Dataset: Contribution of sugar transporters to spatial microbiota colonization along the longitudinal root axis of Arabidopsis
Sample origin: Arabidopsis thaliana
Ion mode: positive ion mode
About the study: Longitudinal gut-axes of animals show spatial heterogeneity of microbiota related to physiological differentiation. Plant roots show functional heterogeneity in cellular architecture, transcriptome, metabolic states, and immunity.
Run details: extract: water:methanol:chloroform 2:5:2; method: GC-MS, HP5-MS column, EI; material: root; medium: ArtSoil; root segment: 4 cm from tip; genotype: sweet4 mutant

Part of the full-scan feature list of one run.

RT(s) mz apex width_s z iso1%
330 112.1 2.2e3 2 - -
331 155.0 8.7e3 1 1 18
331 81.0 8.3e3 1 - -
331 235.1 4.1e3 1 1 27
331 170.1 1.8e3 1 - -
331 161.0 1.7e3 2 - -
332 117.0 8.5e3 2 - -
332 89.0 8.3e3 2 - -
334 128.0 9.2e3 1 - -
334 129.1 2.6e3 2 - -
334 83.0 2.6e3 4 - -
334 207.0 8.4e3 2 1 25
334 251.0 2.1e3 2 - -
337 144.0 3.7e3 1 - -
337 116.0 2.7e3 2 - -
337 129.1 2.3e3 3 - -
337 157.0 2.0e3 1 1 16
337 265.0 2.9e3 1 1 27
337 248.9 2.3e3 2 1 27
339 82.1 2.6e3 2 - -
339 98.1 3.7e3 1 - -
339 83.1 3.0e3 2 - -
339 99.1 2.1e3 2 - -
339 85.1 1.1e4 2 - -
339 84.1 7.8e3 2 - -
340 89.0 1.4e4 2 - -
340 119.0 8.7e3 1 - -
340 204.1 3.1e3 1 - -
342 84.1 3.8e3 4 - -
343 85.1 6.5e3 2 - -
344 220.0 1.7e3 1 - -
344 155.0 2.8e3 1 - -
344 167.0 2.6e3 1 1 20
344 163.0 2.0e3 2 - -
344 136.9 1.9e3 1 - -
344 112.1 4.5e3 2 - -
345 113.1 6.8e3 2 - -
346 129.0 4.8e3 3 - -
346 154.1 5.3e3 1 - -
346 155.1 3.9e3 1 - -
346 140.0 2.8e3 2 - -
347 99.1 5.3e3 2 - -
347 87.0 5.1e3 2 - -
347 83.0 2.9e3 2 - -
347 98.1 3.8e3 2 - -
348 116.0 2.2e3 6 - -
348 190.0 3.3e3 3 - -
350 250.9 3.0e3 1 - -
350 98.0 2.8e3 3 - -
350 151.0 2.1e3 2 - -
351 150.0 4.1e3 2 - -
351 86.0 8.8e3 2 - -
351 160.0 5.3e3 2 1 18
351 142.0 2.5e3 2 - -
352 219.1 2.6e3 1 - -
352 133.1 6.9e3 2 - -
352 237.0 2.4e3 1 1 24
352 193.0 2.3e3 1 1 20
355 241.0 2.6e3 1 1 13
356 97.0 5.1e3 2 - -
356 120.0 2.9e3 2 - -
356 93.0 2.8e3 3 - -
356 197.0 2.3e3 1 - -
356 95.0 2.1e3 2 - -
356 122.0 1.1e4 1 1 12
356 136.0 8.9e3 2 - -
356 137.0 3.0e3 1 - -
356 83.0 2.5e3 2 - -
356 92.0 2.4e3 2 - -
356 138.0 1.8e3 2 - -
356 99.0 1.7e3 2 - -
356 180.0 1.9e3 1 - -
356 140.0 1.8e3 2 - -
356 181.0 6.7e3 2 1 14
356 112.0 3.5e3 2 - -
356 139.0 2.0e3 2 - -
357 177.0 2.5e3 2 - -
357 191.0 1.2e4 2 1 24
357 279.1 7.2e3 1 - -
357 193.0 5.0e3 1 1 20
357 189.0 4.1e3 1 - -
357 263.0 2.8e3 1 - -
357 280.0 2.5e3 1 - -
357 265.0 2.5e3 2 1 22
357 205.0 1.9e3 1 - -
358 247.0 3.7e3 2 - -
358 281.0 1.9e3 2 1 32
359 154.0 1.1e4 1 1 19
359 97.0 3.9e3 2 - -
359 171.1 3.4e3 2 1 16
359 113.1 4.5e3 2 - -
359 115.0 3.3e3 2 - -
365 174.0 1.1e4 1 1 12
365 228.0 5.5e3 1 1 18
366 97.0 4.3e3 2 - -
366 95.0 2.0e3 2 - -
366 128.1 4.5e3 2 - -
367 151.0 7.9e3 1 1 18
367 98.1 2.7e3 3 - -
367 166.0 2.4e3 1 1 18
367 83.0 2.0e3 3 - -
368 84.1 8.9e3 2 - -
368 99.1 3.5e3 2 - -
368 70.1 1.1e4 3 - -
368 113.1 6.0e3 2 - -
369 112.1 2.9e3 3 - -
369 174.1 9.2e3 1 1 21
369 189.0 6.3e3 1 - -
369 140.0 3.5e3 1 - -
369 191.0 1.6e4 2 1 23
369 279.0 1.1e4 1 1 32
369 193.0 5.9e3 1 1 22
369 263.0 4.3e3 1 - -
369 177.0 3.4e3 2 - -
369 265.0 3.1e3 1 - -
369 205.0 2.3e3 1 - -
369 248.9 1.9e3 1 - -
369 211.0 1.8e3 2 1 22
370 247.0 5.3e3 1 1 26
370 187.0 3.2e3 2 1 17
370 145.0 3.1e3 2 - -
370 256.0 2.0e3 2 1 19
372 71.1 1.4e4 2 - -
372 85.1 8.8e3 2 - -
372 84.1 3.4e3 2 - -
372 113.0 2.7e3 2 - -
372 193.0 3.1e3 1 1 16
373 219.1 1.2e4 1 1 22
373 133.0 1.2e4 2 - -
373 88.0 9.9e3 2 - -
373 192.1 8.4e3 1 - -
373 102.0 2.9e3 2 - -
373 101.0 3.8e3 2 - -
373 129.0 3.4e3 2 - -
373 150.0 2.8e3 2 - -
376 285.0 2.1e3 2 1 26
376 174.1 8.2e3 1 1 16
377 221.0 3.7e3 2 - -
377 251.1 3.1e3 1 1 18
377 197.0 2.5e3 1 - -
378 83.0 1.7e3 2 - -
378 146.1 3.6e3 8 - -
378 117.0 9.2e3 2 - -
378 129.0 3.1e3 2 - -
380 105.0 3.8e3 2 - -
380 120.0 1.8e3 2 - -
382 177.0 1.1e4 1 1 20
382 205.0 1.0e4 1 1 23
382 133.0 8.0e3 2 - -
382 161.1 5.3e3 1 - -
383 281.1 6.4e3 2 1 28
383 237.0 5.0e3 1 - -
383 193.0 5.0e3 2 - -
383 191.0 3.2e3 2 - -
383 238.0 2.2e3 1 - -
386 173.1 4.0e3 1 1 18
387 129.0 3.3e3 2 - -
387 201.1 1.1e4 1 1 18
387 145.0 6.1e3 1 - -
387 160.0 5.6e3 2 1 17
387 117.0 5.2e3 2 - -
387 83.0 4.1e3 2 - -
387 98.1 4.1e3 2 - -
387 144.0 3.6e3 1 - -
389 146.1 4.7e3 11 - -
390 154.0 1.2e4 1 1 15
390 174.0 1.7e3 1 1 20
391 170.0 6.6e3 1 1 10
391 120.0 2.3e3 2 - -
391 217.1 8.0e3 1 1 18
391 102.1 2.8e3 2 - -
394 173.1 4.1e3 1 1 21
396 187.1 2.3e3 2 - -
397 198.0 1.9e3 1 - -
397 117.0 1.1e4 2 - -
397 159.1 9.9e3 1 - -
397 145.0 9.7e3 1 - -
397 129.0 7.2e3 2 - -
397 115.0 6.6e3 1 - -
397 109.1 5.0e3 2 - -
397 160.1 4.9e3 1 - -
397 111.0 4.6e3 2 - -
397 67.0 3.4e3 2 - -
397 173.1 3.3e3 2 - -
397 144.0 1.8e3 2 - -
397 143.0 7.0e3 2 - -
397 113.1 1.1e4 2 1 15
397 70.0 8.1e3 2 - -
397 146.1 4.1e3 7 - -
397 99.0 2.4e3 2 - -
397 85.1 1.1e4 2 - -
397 84.1 5.8e3 2 - -
397 89.0 2.6e3 2 - -
397 95.0 2.5e3 2 - -
399 105.0 1.1e4 2 - -
399 136.0 6.7e3 2 1 10
400 244.0 8.6e3 2 1 18
400 152.0 2.2e3 2 - -
400 274.0 1.8e3 1 - -
400 103.0 1.6e4 2 1 15
400 151.0 5.4e3 2 - -
401 128.0 3.1e3 2 - -
401 101.0 2.4e3 1 - -
401 101.8 2.2e3 2 - -
401 190.1 8.7e3 1 - -
401 100.0 7.1e3 2 - -
401 218.1 4.9e3 1 - -
401 85.1 4.3e3 2 - -
401 94.0 3.2e3 2 - -
401 114.0 1.9e3 2 - -
401 191.0 2.8e3 2 - -
401 84.1 2.7e3 2 - -
402 71.1 7.8e3 2 - -
402 204.0 3.7e3 1 1 18
404 217.0 1.7e3 2 - -
407 155.0 2.0e3 2 - -
409 183.0 1.9e3 1 - -
411 332.1 5.0e3 2 1 31
411 240.0 9.0e3 2 1 20
411 225.0 8.8e3 1 1 20
411 105.0 6.2e3 2 - -
411 278.1 4.6e3 2 1 29
411 221.1 4.4e3 2 - -
411 151.0 1.9e3 1 - -
412 103.0 9.7e3 2 - -
412 155.0 8.6e3 2 1 20
412 205.0 4.0e3 2 - -
412 104.0 3.6e3 2 - -
412 204.0 6.4e3 1 - -
412 176.0 4.7e3 1 1 19
412 140.1 2.9e3 2 - -
412 113.1 2.1e3 2 - -
412 96.1 1.2e4 1 - -
412 80.1 6.6e3 2 - -
412 141.1 6.5e3 2 - -
412 94.1 6.3e3 2 - -
412 108.0 5.0e3 2 - -
412 68.1 4.9e3 2 - -
412 93.0 4.7e3 2 - -
412 112.1 4.4e3 2 - -
412 101.1 3.9e3 2 - -
412 114.0 3.2e3 2 - -
412 121.0 2.8e3 2 - -
412 82.0 1.4e4 1 - -
412 126.0 1.4e4 2 - -
412 139.1 1.4e4 1 - -
412 122.1 1.1e4 1 - -
412 124.1 1.0e4 1 1 13
412 67.0 8.7e3 2 - -
412 81.0 8.4e3 2 - -
412 138.1 8.1e3 1 - -
412 95.0 8.1e3 2 - -
412 123.1 6.4e3 1 - -
412 111.1 4.8e3 2 - -
412 109.1 2.6e3 2 - -
412 65.0 2.2e3 2 - -
415 325.1 1.2e4 1 1 32
415 207.0 6.8e3 2 1 24
415 265.0 4.6e3 2 1 27
415 249.0 3.5e3 2 1 28
415 191.0 2.7e3 2 - -
415 193.0 3.0e3 1 1 18
415 129.0 2.8e3 2 - -
416 228.0 5.8e3 1 1 17
416 139.1 1.4e4 1 - -
416 82.1 1.3e4 1 - -
416 94.1 6.0e3 1 - -
416 123.1 5.9e3 1 - -
416 111.1 4.5e3 2 - -
416 101.0 3.4e3 2 - -
416 126.0 1.4e4 2 - -
416 96.1 1.1e4 2 - -
416 81.0 9.7e3 1 - -
416 124.1 9.3e3 1 1 17
416 67.0 8.5e3 2 - -
416 138.1 7.7e3 1 - -
416 95.1 7.5e3 2 - -
416 122.1 6.9e3 1 - -
416 141.1 6.4e3 1 - -
416 80.0 6.3e3 2 - -
416 93.0 4.2e3 2 - -
416 112.0 4.1e3 2 - -
416 121.0 3.0e3 1 - -
416 140.1 2.7e3 2 - -
416 65.0 2.2e3 2 - -
417 115.0 3.8e3 3 - -
418 251.1 1.1e4 2 - -
418 182.0 2.0e3 2 - -
418 113.1 8.1e3 2 - -
419 128.0 1.9e3 2 - -
419 68.0 8.9e3 2 - -
419 210.0 8.2e3 2 - -
419 212.1 6.0e3 2 1 25
419 143.0 5.5e3 3 - -
419 156.0 5.3e3 1 1 17
419 109.0 4.9e3 3 - -
419 114.0 3.9e3 2 - -
419 220.0 3.5e3 2 - -
419 120.0 2.8e3 3 - -
419 252.0 2.6e3 2 - -
419 144.0 1.7e3 2 - -
419 171.0 8.5e3 2 1 16
419 102.0 2.7e3 3 - -
419 99.0 2.6e3 2 - -
419 195.0 2.3e3 2 - -
419 161.0 2.0e3 3 - -
420 219.0 1.8e3 1 - -
420 190.0 3.2e3 2 - -
420 146.1 3.6e3 2 - -
420 145.0 3.4e3 2 - -
420 204.0 3.3e3 1 - -
420 173.0 3.2e3 1 1 18
420 189.0 2.3e3 2 - -
422 125.0 6.7e3 1 - -
422 169.0 4.6e3 1 - -
422 95.0 2.5e3 2 - -
422 162.0 1.7e3 2 - -
422 225.0 5.4e3 1 - -
422 221.0 3.2e3 2 - -
422 205.0 3.1e3 1 - -
424 150.0 6.9e3 2 - -
424 151.0 2.7e3 1 - -
424 122.0 2.2e3 2 - -
424 92.0 2.1e3 2 - -
427 71.1 1.4e4 2 - -
427 144.0 1.4e4 2 - -
427 99.0 8.4e3 2 - -
427 85.1 7.8e3 2 - -
427 114.0 6.6e3 2 - -
427 113.0 6.5e3 2 - -
427 143.0 6.1e3 4 - -
427 189.1 5.9e3 1 - -
427 151.0 5.5e3 2 - -
427 129.0 4.3e3 2 - -
427 137.0 1.7e3 1 - -
428 158.0 1.1e4 2 - -
428 188.0 1.0e4 2 - -
428 128.0 1.7e3 2 - -
428 177.0 5.2e3 2 1 16
428 219.1 4.7e3 1 - -
429 250.9 3.0e3 2 1 24
429 248.9 2.6e3 1 1 27
429 193.0 2.2e3 3 - -
429 81.0 9.8e3 2 1 12
429 154.0 3.2e3 1 - -
429 339.0 3.0e3 2 - -
429 323.0 2.6e3 1 1 34
429 111.0 7.9e3 1 - -
430 113.1 7.0e3 2 - -
430 112.0 3.1e3 2 - -
430 98.0 2.9e3 2 - -
430 84.1 3.5e3 2 - -
432 101.0 7.7e3 2 - -
432 129.0 5.2e3 1 - -
432 116.0 3.8e3 2 - -
432 173.0 3.1e3 2 - -
432 160.0 2.2e3 1 - -
433 111.0 3.2e3 2 - -
436 146.1 5.4e3 2 - -
436 188.1 4.3e3 1 1 23
436 171.0 1.9e3 2 - -
436 170.1 2.7e3 2 - -
436 165.0 2.1e3 2 - -
437 356.0 2.2e3 1 - -
437 355.0 5.2e3 2 - -
437 267.0 4.9e3 1 1 30
437 152.0 4.8e3 2 - -
437 167.0 1.7e3 2 - -
439 85.0 4.4e3 2 - -
440 191.0 2.9e3 2 - -
441 116.0 1.7e3 2 - -
442 115.0 2.9e3 2 - -
442 201.1 2.1e3 2 - -
443 187.1 1.4e4 1 1 17
443 117.0 8.2e3 2 - -
443 129.0 2.4e3 4 - -
444 210.0 2.6e3 1 1 21
444 128.1 7.5e3 2 - -
445 355.0 3.1e3 1 1 36
445 267.0 3.2e3 2 1 28
446 115.0 3.0e3 2 - -
446 159.0 2.5e3 1 - -
446 216.1 1.1e4 1 1 26
446 188.1 1.0e4 1 - -
446 114.0 5.5e3 2 - -
446 189.0 2.5e3 1 - -
446 231.1 2.2e3 1 1 25
447 146.1 5.4e3 3 - -
447 102.0 2.3e3 2 - -
447 116.0 1.8e3 3 - -
447 179.0 2.7e3 3 - -
447 101.0 2.2e3 4 - -
448 106.0 1.2e4 2 - -
448 195.1 9.7e3 1 1 21
448 178.0 6.1e3 1 - -
448 105.0 4.1e3 2 - -
448 104.0 3.0e3 2 - -
448 80.0 2.8e3 33 - -
448 82.5 6.1e3 1 - -
448 117.0 4.5e3 3 - -
